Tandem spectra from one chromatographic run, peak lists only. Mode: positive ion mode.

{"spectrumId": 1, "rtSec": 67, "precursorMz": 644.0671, "peakList": [[106.957, 7], [122.935, 9], [207.070, 5], [223.049, 5], [226.971, 15], [242.945, 19], [258.925, 5], [288.946, 8], [300.921, 12], [304.923, 12], [306.883, 6], [368.910, 5], [378.929, 7], [644.068, 100]]}

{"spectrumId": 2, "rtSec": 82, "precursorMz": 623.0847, "peakList": [[289.969, 6], [331.982, 10], [351.988, 9], [394.006, 19], [414.012, 13], [416.010, 14], [456.028, 16], [458.023, 6], [476.034, 20], [478.028, 32], [540.054, 83], [541.054, 15], [558.066, 32], [623.087, 100]]}

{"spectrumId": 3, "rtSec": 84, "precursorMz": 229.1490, "peakList": [[97.053, 19], [113.079, 17], [114.076, 61], [116.081, 23], [139.101, 31], [141.078, 91], [158.107, 18], [166.110, 100], [167.129, 31], [169.110, 55], [184.123, 37], [212.121, 35], [213.142, 42], [229.149, 19]]}

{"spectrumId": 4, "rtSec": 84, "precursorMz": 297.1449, "peakList": [[110.080, 30], [121.083, 14], [145.089, 15], [160.099, 45], [177.131, 26], [188.096, 15], [206.108, 43], [223.137, 100], [224.127, 16], [236.156, 16], [251.135, 20], [269.147, 40], [270.145, 16], [297.146, 20]]}

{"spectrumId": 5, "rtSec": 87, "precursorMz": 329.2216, "peakList": [[116.083, 14], [127.099, 46], [130.110, 15], [140.094, 23], [155.095, 26], [157.073, 18], [158.106, 29], [159.090, 15], [166.067, 19], [175.135, 90], [215.132, 38], [255.167, 43], [312.199, 35], [329.220, 100]]}

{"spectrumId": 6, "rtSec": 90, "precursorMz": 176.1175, "peakList": [[99.057, 10], [109.070, 9], [109.087, 9], [110.102, 8], [113.080, 100], [114.064, 11], [114.083, 16], [116.079, 24], [117.959, 9], [125.118, 8], [150.074, 7], [153.967, 8], [156.979, 18], [159.094, 7]]}

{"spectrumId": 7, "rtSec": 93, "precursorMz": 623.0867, "peakList": [[289.966, 7], [331.981, 9], [351.991, 7], [394.004, 19], [414.015, 13], [416.009, 13], [456.025, 15], [458.024, 7], [476.035, 19], [478.031, 33], [540.053, 85], [541.054, 10], [558.066, 27], [623.086, 100]]}

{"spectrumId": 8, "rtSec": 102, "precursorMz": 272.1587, "peakList": [[110.081, 13], [116.080, 14], [125.079, 20], [152.094, 17], [153.078, 100], [154.080, 18], [170.056, 21], [175.134, 21], [186.119, 12], [195.090, 56], [196.100, 15], [197.120, 16], [213.105, 58], [272.157, 19]]}

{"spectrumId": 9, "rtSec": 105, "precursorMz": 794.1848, "peakList": [[116.080, 25], [117.085, 6], [127.096, 5], [145.062, 6], [173.105, 100], [174.108, 11], [198.104, 6], [282.144, 5], [300.143, 7], [301.179, 5], [324.093, 6], [365.152, 4], [622.084, 62], [623.088, 6]]}

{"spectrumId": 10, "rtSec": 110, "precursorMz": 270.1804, "peakList": [[110.080, 12], [120.089, 10], [123.069, 7], [141.077, 19], [142.087, 5], [164.128, 5], [165.113, 13], [176.096, 6], [182.141, 7], [183.130, 26], [210.144, 36], [211.127, 100], [236.126, 7], [270.178, 19]]}

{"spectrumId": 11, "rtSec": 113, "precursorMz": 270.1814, "peakList": [[97.082, 6], [98.107, 8], [110.078, 11], [141.076, 13], [156.092, 10], [164.130, 16], [165.116, 43], [183.127, 40], [210.141, 66], [211.127, 100], [212.136, 16], [226.110, 7], [253.144, 17], [270.181, 33]]}

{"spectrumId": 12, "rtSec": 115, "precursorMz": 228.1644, "peakList": [[98.069, 12], [99.064, 20], [99.098, 9], [110.082, 10], [112.061, 17], [124.101, 8], [136.050, 9], [141.077, 35], [141.114, 61], [169.112, 100], [170.118, 11], [184.976, 15], [194.960, 8], [228.166, 11]]}

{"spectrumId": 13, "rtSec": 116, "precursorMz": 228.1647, "peakList": [[96.083, 7], [98.068, 30], [99.069, 13], [123.101, 10], [127.065, 9], [141.080, 24], [141.114, 90], [142.081, 9], [169.112, 100], [170.117, 18], [186.959, 7], [202.984, 16], [203.992, 7], [228.168, 19]]}

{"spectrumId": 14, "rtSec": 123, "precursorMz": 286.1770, "peakList": [[115.099, 8], [116.082, 8], [124.097, 10], [139.063, 22], [141.079, 8], [167.055, 8], [181.111, 100], [182.117, 17], [209.110, 91], [210.116, 12], [227.121, 73], [251.139, 15], [268.164, 8], [286.174, 49]]}

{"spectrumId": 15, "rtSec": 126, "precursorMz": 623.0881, "peakList": [[269.958, 5], [331.983, 10], [351.992, 7], [394.006, 16], [414.014, 13], [416.009, 11], [456.028, 14], [458.028, 5], [476.034, 22], [478.031, 32], [540.054, 81], [541.054, 10], [558.066, 23], [623.087, 100]]}

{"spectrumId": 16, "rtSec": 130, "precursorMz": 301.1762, "peakList": [[102.063, 6], [104.066, 7], [110.079, 9], [127.097, 100], [128.076, 12], [128.101, 8], [129.113, 7], [141.115, 34], [148.088, 8], [155.094, 54], [156.095, 9], [169.111, 32], [226.135, 8], [244.150, 20]]}

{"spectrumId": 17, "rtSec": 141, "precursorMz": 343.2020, "peakList": [[129.074, 10], [140.096, 20], [181.113, 41], [201.105, 9], [209.109, 100], [215.134, 19], [223.139, 9], [240.165, 13], [251.134, 25], [268.159, 14], [286.174, 42], [287.175, 11], [309.145, 10], [343.203, 87]]}

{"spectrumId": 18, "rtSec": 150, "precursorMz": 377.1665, "peakList": [[102.063, 49], [116.041, 15], [130.059, 36], [133.072, 76], [172.074, 17], [181.075, 20], [182.061, 47], [183.060, 17], [199.085, 27], [217.102, 100], [218.102, 22], [227.086, 81], [245.098, 36], [246.107, 14]]}

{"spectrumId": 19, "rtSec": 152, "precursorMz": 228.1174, "peakList": [[108.043, 3], [114.066, 2], [116.081, 4], [119.079, 3], [125.077, 4], [138.075, 3], [141.078, 100], [142.083, 8], [166.088, 3], [169.077, 11], [184.974, 4], [202.983, 3], [211.088, 18], [212.094, 7]]}

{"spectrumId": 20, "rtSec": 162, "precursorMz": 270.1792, "peakList": [[98.066, 4], [110.078, 18], [116.995, 4], [120.087, 4], [141.082, 8], [165.118, 13], [166.119, 4], [169.073, 3], [183.129, 11], [210.100, 3], [210.143, 4], [211.125, 100], [212.128, 15], [213.135, 4]]}

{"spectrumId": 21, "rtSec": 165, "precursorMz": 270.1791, "peakList": [[98.068, 2], [110.079, 2], [141.078, 14], [165.117, 15], [183.128, 8], [210.144, 4], [211.126, 100], [212.129, 16], [270.181, 14]]}

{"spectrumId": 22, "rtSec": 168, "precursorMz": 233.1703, "peakList": [[98.068, 8], [109.045, 6], [110.081, 100], [120.075, 15], [121.092, 6], [123.066, 7], [144.083, 6], [153.028, 6], [155.095, 7], [162.115, 32], [178.029, 5], [196.079, 7], [207.142, 20], [217.129, 21]]}

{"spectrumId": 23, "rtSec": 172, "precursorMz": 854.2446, "peakList": [[97.039, 4], [120.076, 7], [173.118, 4], [215.160, 9], [229.137, 4], [233.171, 100], [233.222, 8], [234.174, 28], [276.184, 4], [513.852, 4], [622.087, 49], [623.100, 10], [740.428, 3], [851.342, 6]]}

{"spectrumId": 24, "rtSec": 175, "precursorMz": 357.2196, "peakList": [[112.093, 11], [116.082, 34], [130.107, 10], [155.093, 53], [158.106, 42], [175.133, 46], [183.093, 18], [184.094, 10], [186.137, 12], [187.124, 22], [298.177, 10], [315.203, 13], [340.185, 12], [357.219, 100]]}

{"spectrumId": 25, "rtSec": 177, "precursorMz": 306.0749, "peakList": [[98.991, 18], [112.059, 100], [113.064, 17], [136.933, 6], [138.103, 7], [157.086, 6], [158.056, 7], [162.081, 11], [178.075, 21], [183.128, 19], [224.092, 13], [235.144, 7], [241.150, 7], [259.095, 7]]}

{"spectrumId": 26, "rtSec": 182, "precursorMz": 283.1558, "peakList": [[95.068, 6], [97.036, 7], [119.058, 26], [120.063, 6], [121.071, 6], [125.082, 8], [135.069, 6], [136.088, 100], [137.087, 9], [184.933, 7], [185.942, 6], [203.970, 11], [227.140, 7], [264.156, 6]]}

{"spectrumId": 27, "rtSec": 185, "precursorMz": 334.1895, "peakList": [[110.082, 7], [114.098, 11], [130.060, 9], [138.064, 6], [142.006, 7], [149.074, 12], [155.104, 6], [156.097, 7], [159.128, 100], [162.081, 8], [186.096, 9], [187.097, 8], [253.136, 6], [323.206, 6]]}

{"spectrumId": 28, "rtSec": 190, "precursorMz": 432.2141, "peakList": [[112.058, 5], [127.098, 7], [129.114, 6], [143.099, 6], [145.075, 13], [173.070, 14], [175.137, 5], [189.103, 100], [191.117, 5], [199.086, 8], [199.127, 6], [225.104, 6], [229.108, 7], [231.118, 5]]}

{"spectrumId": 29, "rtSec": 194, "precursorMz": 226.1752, "peakList": [[98.070, 7], [112.085, 7], [116.077, 7], [125.082, 75], [126.087, 26], [153.150, 7], [154.089, 53], [156.119, 7], [166.961, 22], [176.952, 7], [181.148, 30], [184.972, 13], [202.984, 9], [209.147, 100]]}

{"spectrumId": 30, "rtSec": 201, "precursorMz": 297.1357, "peakList": [[107.054, 4], [118.072, 8], [119.063, 16], [125.082, 3], [136.088, 100], [137.091, 16], [139.053, 3], [155.097, 3], [156.089, 4], [179.060, 3], [209.090, 3], [238.094, 5], [267.189, 3], [284.177, 4]]}

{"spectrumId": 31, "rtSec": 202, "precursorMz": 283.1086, "peakList": [[112.092, 3], [116.061, 3], [132.069, 3], [142.080, 16], [143.088, 4], [158.074, 9], [160.089, 25], [175.100, 3], [215.129, 3], [222.050, 13], [225.148, 3], [240.061, 100], [241.061, 6], [242.069, 5]]}

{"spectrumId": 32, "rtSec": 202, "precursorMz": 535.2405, "peakList": [[102.063, 21], [130.059, 23], [148.074, 37], [167.100, 26], [168.085, 13], [186.092, 11], [195.095, 25], [213.106, 35], [231.119, 59], [241.103, 82], [242.110, 11], [259.114, 100], [260.116, 20], [352.145, 29]]}

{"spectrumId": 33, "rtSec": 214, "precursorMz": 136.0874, "peakList": [[107.059, 94], [108.062, 16], [110.042, 100], [110.075, 7], [117.069, 24], [118.051, 12], [118.075, 8], [119.044, 82], [120.035, 7]]}

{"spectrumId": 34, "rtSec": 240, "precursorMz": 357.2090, "peakList": [[113.097, 7], [115.098, 7], [127.097, 35], [143.093, 33], [155.093, 15], [170.114, 6], [171.090, 21], [187.123, 100], [188.124, 8], [209.107, 7], [227.122, 13], [244.151, 22], [286.177, 10], [357.213, 10]]}

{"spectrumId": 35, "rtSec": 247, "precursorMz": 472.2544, "peakList": [[110.079, 14], [125.081, 10], [187.089, 18], [187.120, 11], [205.101, 33], [209.112, 23], [215.137, 12], [226.134, 18], [240.173, 26], [251.132, 16], [268.165, 19], [343.202, 15], [344.187, 23], [472.253, 100]]}

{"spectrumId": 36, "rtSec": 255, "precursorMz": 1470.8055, "peakList": [[98.993, 7], [187.086, 5], [196.978, 100], [294.965, 88], [392.950, 97], [490.936, 75], [492.943, 10], [588.923, 34], [686.908, 32], [688.911, 5], [784.899, 22], [882.868, 14], [980.864, 11], [1078.851, 5]]}

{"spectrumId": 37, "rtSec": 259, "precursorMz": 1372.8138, "peakList": [[98.994, 9], [153.051, 13], [196.980, 78], [245.103, 5], [251.036, 13], [294.965, 84], [349.023, 4], [392.951, 100], [394.949, 9], [490.939, 63], [588.923, 41], [686.910, 14], [784.895, 10], [882.880, 13]]}

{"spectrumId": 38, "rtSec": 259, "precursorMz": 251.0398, "peakList": [[110.045, 23], [111.047, 3], [128.054, 2], [136.023, 10], [153.053, 100], [154.038, 29]]}

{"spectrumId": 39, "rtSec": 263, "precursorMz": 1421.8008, "peakList": [[98.993, 18], [196.979, 100], [198.985, 9], [294.963, 74], [349.026, 16], [392.950, 93], [447.011, 13], [490.938, 46], [588.921, 33], [686.910, 29], [784.897, 22], [882.893, 11], [980.866, 9], [1176.824, 6]]}

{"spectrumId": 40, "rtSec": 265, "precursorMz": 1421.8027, "peakList": [[98.991, 13], [196.978, 100], [294.962, 90], [349.033, 7], [392.949, 78], [490.934, 61], [492.944, 5], [588.923, 45], [686.911, 30], [784.906, 13], [882.877, 15], [884.874, 5], [980.866, 8], [1078.840, 5]]}

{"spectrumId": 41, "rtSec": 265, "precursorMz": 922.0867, "peakList": [[136.952, 4], [196.981, 4], [234.940, 5], [239.123, 3], [325.153, 6], [332.928, 5], [335.720, 3], [350.932, 20], [430.903, 37], [528.881, 4], [533.303, 4], [660.247, 4], [790.061, 6], [922.099, 100]]}

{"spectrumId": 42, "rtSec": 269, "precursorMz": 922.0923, "peakList": [[234.942, 3], [270.949, 3], [287.178, 5], [329.016, 4], [332.913, 11], [350.927, 15], [417.902, 3], [430.901, 31], [433.309, 3], [448.892, 3], [566.040, 3], [570.208, 3], [663.334, 3], [922.087, 100]]}

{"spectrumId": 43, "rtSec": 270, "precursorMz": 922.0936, "peakList": [[145.059, 7], [196.979, 7], [218.960, 7], [252.944, 6], [325.137, 7], [332.911, 6], [336.897, 5], [350.925, 20], [368.946, 7], [400.935, 4], [430.903, 40], [432.908, 8], [528.888, 7], [922.087, 100]]}

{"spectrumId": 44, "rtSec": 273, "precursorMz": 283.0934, "peakList": [[96.088, 9], [111.102, 17], [118.934, 6], [137.122, 5], [139.099, 23], [157.114, 23], [167.094, 7], [168.094, 5], [185.111, 100], [186.111, 16], [235.166, 6], [245.998, 9], [254.961, 6], [267.907, 12]]}

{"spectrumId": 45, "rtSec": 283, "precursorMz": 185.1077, "peakList": [[97.074, 7], [111.096, 4], [114.063, 13], [131.063, 6], [140.082, 17], [141.038, 5], [141.129, 5], [142.115, 5], [150.065, 11], [157.114, 11], [165.084, 5], [170.079, 5], [183.089, 5], [185.106, 100]]}

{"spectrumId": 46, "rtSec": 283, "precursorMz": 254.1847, "peakList": [[98.091, 4], [107.083, 3], [122.106, 6], [125.082, 4], [153.081, 4], [157.107, 4], [166.150, 11], [167.132, 35], [185.124, 4], [194.144, 38], [195.129, 100], [196.133, 14], [211.935, 4], [220.129, 12]]}

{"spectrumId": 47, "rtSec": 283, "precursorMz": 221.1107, "peakList": [[107.080, 7], [112.085, 5], [118.932, 6], [130.078, 100], [131.082, 17], [132.055, 50], [133.049, 9], [157.089, 34], [158.075, 22], [159.075, 6], [172.953, 8], [175.104, 10], [190.981, 12], [203.104, 6]]}

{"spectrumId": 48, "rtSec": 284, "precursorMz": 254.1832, "peakList": [[98.067, 9], [125.081, 11], [127.051, 3], [154.088, 4], [166.155, 3], [167.133, 49], [167.166, 3], [168.133, 4], [194.146, 28], [195.130, 100], [196.133, 7], [197.133, 3], [220.120, 4], [254.184, 20]]}

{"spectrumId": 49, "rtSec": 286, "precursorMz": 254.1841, "peakList": [[97.083, 5], [98.069, 8], [125.083, 15], [164.131, 3], [166.145, 9], [167.132, 52], [168.137, 9], [176.976, 3], [194.146, 39], [195.130, 100], [196.132, 13], [220.127, 3], [237.156, 6], [254.184, 18]]}

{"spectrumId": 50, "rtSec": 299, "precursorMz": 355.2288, "peakList": [[129.077, 12], [129.113, 11], [130.061, 24], [130.098, 12], [134.086, 11], [147.121, 15], [180.091, 20], [181.113, 74], [209.111, 47], [240.115, 11], [241.106, 12], [242.108, 11], [244.184, 31], [355.230, 100]]}

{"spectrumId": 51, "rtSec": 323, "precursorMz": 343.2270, "peakList": [[98.992, 52], [99.021, 8], [130.058, 18], [147.088, 33], [165.068, 7], [169.103, 7], [169.145, 15], [173.042, 9], [227.130, 18], [229.003, 11], [244.150, 100], [245.160, 15], [247.015, 7], [256.014, 6]]}

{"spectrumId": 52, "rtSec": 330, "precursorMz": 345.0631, "peakList": [[98.944, 6], [98.992, 100], [114.062, 8], [115.095, 7], [117.003, 18], [139.145, 6], [147.089, 39], [148.085, 9], [173.036, 39], [226.138, 7], [227.123, 13], [244.152, 78], [245.156, 8], [247.009, 15]]}

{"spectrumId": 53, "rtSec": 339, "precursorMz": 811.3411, "peakList": [[145.062, 38], [163.074, 14], [189.140, 6], [190.141, 6], [195.018, 25], [325.137, 14], [347.137, 6], [383.010, 6], [402.057, 6], [407.139, 9], [481.003, 8], [622.088, 100], [622.273, 9], [623.088, 10]]}

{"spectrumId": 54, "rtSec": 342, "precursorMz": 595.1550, "peakList": [[98.994, 66], [173.036, 100], [195.021, 14], [211.123, 12], [278.888, 6], [285.922, 6], [302.001, 7], [363.156, 7], [383.018, 8], [399.186, 6], [407.184, 8], [459.299, 6], [506.693, 7], [536.220, 11]]}

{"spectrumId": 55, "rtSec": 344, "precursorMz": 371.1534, "peakList": [[98.988, 6], [125.081, 40], [153.114, 37], [155.097, 4], [165.116, 6], [171.127, 6], [175.137, 6], [181.112, 23], [182.122, 4], [183.117, 4], [199.124, 100], [200.123, 9], [222.079, 6], [240.099, 8]]}

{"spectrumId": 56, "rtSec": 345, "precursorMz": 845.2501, "peakList": [[98.994, 40], [127.049, 10], [145.062, 36], [163.078, 34], [225.037, 44], [256.952, 9], [261.057, 100], [263.063, 14], [325.142, 53], [347.125, 14], [388.010, 11], [423.121, 10], [445.116, 13], [487.236, 9]]}

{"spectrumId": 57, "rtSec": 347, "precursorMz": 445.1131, "peakList": [[109.061, 7], [152.067, 11], [160.021, 6], [185.061, 9], [185.103, 5], [193.078, 6], [198.965, 6], [223.987, 8], [273.142, 6], [344.133, 6], [347.125, 100], [348.120, 17], [349.140, 9], [364.995, 6]]}

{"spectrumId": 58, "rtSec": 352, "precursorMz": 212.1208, "peakList": [[116.081, 5], [125.081, 100], [126.087, 14], [153.079, 12], [154.080, 4], [166.960, 5], [170.084, 5], [183.170, 4], [184.968, 8], [185.952, 5], [187.146, 5], [195.091, 44], [196.094, 7], [202.986, 9]]}

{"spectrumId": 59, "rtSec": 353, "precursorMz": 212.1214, "peakList": [[98.074, 9], [120.053, 9], [124.992, 10], [125.080, 100], [126.095, 11], [136.100, 6], [153.081, 8], [153.090, 11], [154.083, 8], [167.057, 5], [184.978, 6], [186.080, 9], [195.090, 34], [202.990, 6]]}

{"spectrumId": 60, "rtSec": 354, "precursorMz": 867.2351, "peakList": [[152.071, 3], [173.036, 3], [347.126, 100], [348.129, 19], [349.136, 3], [418.651, 2], [445.062, 4], [445.112, 12], [447.126, 2], [461.072, 6]]}

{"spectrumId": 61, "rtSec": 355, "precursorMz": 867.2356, "peakList": [[261.063, 2], [347.126, 100], [348.134, 12], [349.130, 3], [445.113, 20], [446.119, 2]]}

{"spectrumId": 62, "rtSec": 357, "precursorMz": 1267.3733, "peakList": [[163.079, 15], [261.061, 67], [325.142, 100], [326.146, 13], [347.131, 10], [423.127, 68], [424.138, 19], [487.216, 34], [488.209, 19], [521.106, 13], [585.200, 11], [649.276, 21], [747.264, 17], [748.265, 12]]}

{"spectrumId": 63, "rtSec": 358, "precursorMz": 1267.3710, "peakList": [[145.059, 18], [163.073, 17], [261.059, 56], [262.068, 10], [325.138, 100], [326.137, 11], [423.128, 54], [424.131, 15], [451.174, 8], [487.214, 33], [488.203, 18], [521.113, 13], [649.280, 16], [747.265, 27]]}

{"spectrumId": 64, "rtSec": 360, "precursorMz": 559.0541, "peakList": [[228.990, 9], [232.990, 21], [257.005, 9], [299.000, 25], [301.003, 13], [303.036, 15], [317.013, 39], [335.024, 21], [347.126, 46], [348.132, 11], [461.068, 100], [462.080, 20], [463.075, 10], [479.090, 26]]}

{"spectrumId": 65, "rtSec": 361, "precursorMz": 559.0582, "peakList": [[136.940, 13], [189.029, 15], [237.050, 12], [238.968, 12], [256.992, 27], [270.950, 11], [285.028, 11], [299.005, 33], [317.013, 47], [347.121, 60], [461.069, 100], [462.066, 19], [463.079, 11], [479.069, 17]]}

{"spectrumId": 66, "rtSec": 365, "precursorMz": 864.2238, "peakList": [[145.060, 4], [163.075, 7], [261.061, 11], [325.141, 20], [326.155, 6], [344.095, 7], [344.135, 4], [347.127, 100], [348.132, 21], [423.137, 9], [445.112, 55], [446.124, 10], [506.187, 6], [506.680, 5]]}

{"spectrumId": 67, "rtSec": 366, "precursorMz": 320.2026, "peakList": [[98.068, 9], [107.057, 8], [127.109, 7], [137.070, 7], [137.093, 8], [188.939, 6], [216.121, 17], [217.125, 11], [232.160, 7], [233.150, 39], [261.148, 100], [262.150, 16], [303.175, 6], [320.205, 23]]}

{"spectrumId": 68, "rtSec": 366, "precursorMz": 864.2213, "peakList": [[98.992, 5], [145.065, 6], [163.073, 7], [261.061, 18], [325.141, 15], [344.120, 6], [347.127, 100], [348.128, 12], [423.126, 10], [445.109, 78], [447.119, 4], [487.217, 4], [506.186, 5], [668.261, 4]]}

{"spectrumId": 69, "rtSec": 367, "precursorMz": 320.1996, "peakList": [[98.070, 12], [99.069, 4], [136.086, 11], [171.984, 4], [174.069, 7], [188.124, 8], [216.124, 12], [232.161, 4], [233.147, 35], [234.152, 5], [261.145, 100], [262.156, 12], [303.184, 5], [320.201, 25]]}

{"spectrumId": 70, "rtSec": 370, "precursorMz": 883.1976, "peakList": [[163.075, 10], [261.062, 12], [347.129, 14], [363.111, 9], [445.110, 10], [461.077, 100], [462.081, 11], [463.020, 6], [479.095, 9], [480.089, 6], [559.069, 26], [665.163, 9], [785.212, 17], [883.193, 13]]}

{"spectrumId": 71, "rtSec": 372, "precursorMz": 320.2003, "peakList": [[98.067, 9], [107.057, 5], [134.073, 6], [136.087, 9], [146.074, 5], [155.096, 10], [216.123, 8], [233.150, 40], [234.147, 5], [260.160, 6], [261.146, 100], [262.149, 17], [303.163, 4], [320.201, 19]]}

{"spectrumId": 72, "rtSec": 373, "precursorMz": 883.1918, "peakList": [[163.074, 7], [214.993, 7], [261.058, 7], [300.137, 11], [332.004, 8], [347.126, 22], [362.121, 8], [458.168, 7], [458.229, 11], [461.076, 100], [479.090, 16], [481.093, 8], [559.069, 20], [560.064, 8]]}

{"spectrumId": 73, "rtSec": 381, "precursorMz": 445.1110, "peakList": [[98.997, 4], [134.091, 4], [151.059, 3], [152.070, 8], [185.057, 12], [265.090, 3], [272.160, 3], [282.079, 3], [284.065, 3], [300.014, 3], [347.128, 100], [348.125, 23], [349.125, 3], [349.213, 4]]}

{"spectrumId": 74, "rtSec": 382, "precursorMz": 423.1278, "peakList": [[97.036, 19], [98.992, 100], [110.080, 3], [117.005, 7], [127.050, 30], [128.055, 4], [145.062, 41], [152.056, 3], [163.068, 4], [225.041, 6], [230.155, 3], [232.114, 3], [261.062, 8], [262.063, 3]]}

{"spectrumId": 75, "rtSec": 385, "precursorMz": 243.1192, "peakList": [[112.062, 7], [116.080, 9], [126.020, 8], [131.009, 5], [132.080, 9], [140.118, 9], [141.075, 32], [155.070, 6], [180.078, 16], [197.109, 100], [197.151, 6], [198.110, 29], [225.108, 21], [226.106, 5]]}

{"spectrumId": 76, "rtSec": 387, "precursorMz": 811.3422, "peakList": [[115.047, 6], [127.055, 12], [143.131, 9], [145.060, 16], [163.074, 43], [310.142, 6], [325.146, 8], [347.120, 7], [364.192, 6], [619.174, 6], [622.087, 100], [623.047, 6], [623.097, 11], [624.096, 7]]}

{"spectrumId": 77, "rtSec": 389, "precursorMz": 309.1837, "peakList": [[99.101, 7], [127.099, 13], [155.096, 100], [156.102, 18], [172.059, 5], [177.181, 5], [192.099, 16], [228.107, 5], [230.083, 7], [244.093, 9], [247.051, 5], [248.085, 5], [290.099, 6], [294.106, 6]]}

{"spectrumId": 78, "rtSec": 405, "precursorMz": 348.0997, "peakList": [[97.033, 10], [100.086, 9], [118.095, 4], [119.049, 5], [136.073, 100], [137.075, 21], [203.963, 4], [210.905, 4], [224.126, 4], [230.162, 4], [232.076, 4], [251.134, 5], [254.902, 4], [285.165, 5]]}

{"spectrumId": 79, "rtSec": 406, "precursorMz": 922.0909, "peakList": [[136.075, 12], [176.107, 7], [239.015, 6], [359.014, 6], [381.904, 6], [385.207, 6], [444.038, 6], [454.008, 9], [501.099, 6], [547.638, 6], [617.987, 5], [628.209, 6], [791.045, 6], [922.088, 100]]}

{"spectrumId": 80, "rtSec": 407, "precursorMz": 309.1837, "peakList": [[102.062, 5], [107.060, 5], [108.060, 5], [118.079, 6], [136.087, 23], [155.095, 100], [156.099, 11], [165.069, 9], [166.077, 4], [173.107, 4], [213.076, 5], [213.143, 4], [247.130, 12], [266.105, 8]]}

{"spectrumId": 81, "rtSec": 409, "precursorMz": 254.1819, "peakList": [[95.072, 4], [109.112, 4], [122.114, 4], [125.082, 25], [152.055, 3], [154.083, 4], [155.100, 6], [166.146, 7], [167.135, 22], [168.130, 8], [194.143, 7], [195.130, 100], [196.130, 17], [254.178, 8]]}

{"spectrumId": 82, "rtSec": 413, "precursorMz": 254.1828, "peakList": [[125.079, 8], [154.089, 2], [167.132, 27], [168.132, 2], [194.143, 4], [195.129, 100], [196.134, 13], [254.183, 12]]}

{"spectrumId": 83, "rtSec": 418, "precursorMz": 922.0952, "peakList": [[136.075, 21], [254.178, 6], [325.148, 5], [348.098, 19], [349.106, 6], [358.172, 6], [423.135, 8], [669.906, 5], [697.189, 5], [746.813, 6], [922.095, 100]]}

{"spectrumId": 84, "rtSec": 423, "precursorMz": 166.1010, "peakList": [[103.064, 30], [104.066, 7], [107.058, 9], [120.091, 100], [120.124, 4], [122.091, 4], [133.023, 5], [134.019, 4], [139.136, 4], [151.029, 4]]}

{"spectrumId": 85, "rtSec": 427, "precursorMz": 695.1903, "peakList": [[136.072, 65], [145.074, 6], [254.187, 8], [284.921, 5], [340.109, 6], [348.101, 100], [349.120, 10], [370.086, 8], [371.103, 9], [404.076, 5], [422.065, 7], [502.039, 7], [622.093, 51], [623.090, 11]]}

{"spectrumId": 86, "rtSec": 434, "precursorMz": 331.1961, "peakList": [[103.061, 5], [107.059, 4], [117.005, 3], [120.091, 100], [121.095, 10], [126.049, 4], [128.058, 3], [149.071, 14], [156.093, 4], [166.097, 18], [167.106, 8], [168.131, 4], [222.053, 4], [256.107, 5]]}

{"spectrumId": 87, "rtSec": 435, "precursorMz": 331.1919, "peakList": [[95.069, 7], [120.091, 100], [121.096, 11], [131.065, 7], [141.116, 5], [149.069, 8], [150.084, 6], [157.128, 7], [158.106, 6], [166.101, 29], [168.111, 5], [172.020, 4], [196.125, 5], [197.138, 5]]}

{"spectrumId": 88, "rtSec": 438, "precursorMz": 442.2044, "peakList": [[102.052, 10], [120.087, 7], [153.117, 7], [166.065, 16], [188.083, 8], [195.095, 12], [203.941, 8], [213.104, 100], [214.110, 8], [216.068, 7], [259.100, 8], [277.111, 29], [344.018, 8], [425.256, 7]]}

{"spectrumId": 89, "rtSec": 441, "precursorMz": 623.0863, "peakList": [[289.969, 7], [331.984, 12], [351.991, 9], [394.005, 24], [414.013, 16], [416.009, 14], [456.027, 17], [458.023, 6], [476.035, 24], [478.031, 41], [540.054, 95], [541.059, 12], [558.066, 33], [623.087, 100]]}

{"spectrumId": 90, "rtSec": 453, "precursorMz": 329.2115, "peakList": [[105.043, 7], [127.098, 100], [128.100, 14], [141.045, 10], [147.090, 8], [155.096, 61], [156.095, 7], [169.153, 7], [173.105, 7], [214.976, 7], [231.132, 10], [239.194, 8], [254.178, 7], [294.223, 7]]}

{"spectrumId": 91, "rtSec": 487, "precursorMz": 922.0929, "peakList": [[137.054, 14], [169.149, 5], [403.252, 6], [466.070, 5], [474.976, 5], [486.473, 6], [490.658, 5], [498.845, 7], [558.014, 5], [596.836, 5], [622.071, 11], [624.372, 6], [645.883, 5], [922.106, 100]]}

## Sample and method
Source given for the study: Colostethus panamansis
Instrument: maXis
Study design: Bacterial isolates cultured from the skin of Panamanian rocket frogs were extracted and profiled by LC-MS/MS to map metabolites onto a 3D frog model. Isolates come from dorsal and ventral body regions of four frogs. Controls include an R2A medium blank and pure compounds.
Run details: extract: ethyl acetate; setting: dorsal skin; medium: R2A broth
Title: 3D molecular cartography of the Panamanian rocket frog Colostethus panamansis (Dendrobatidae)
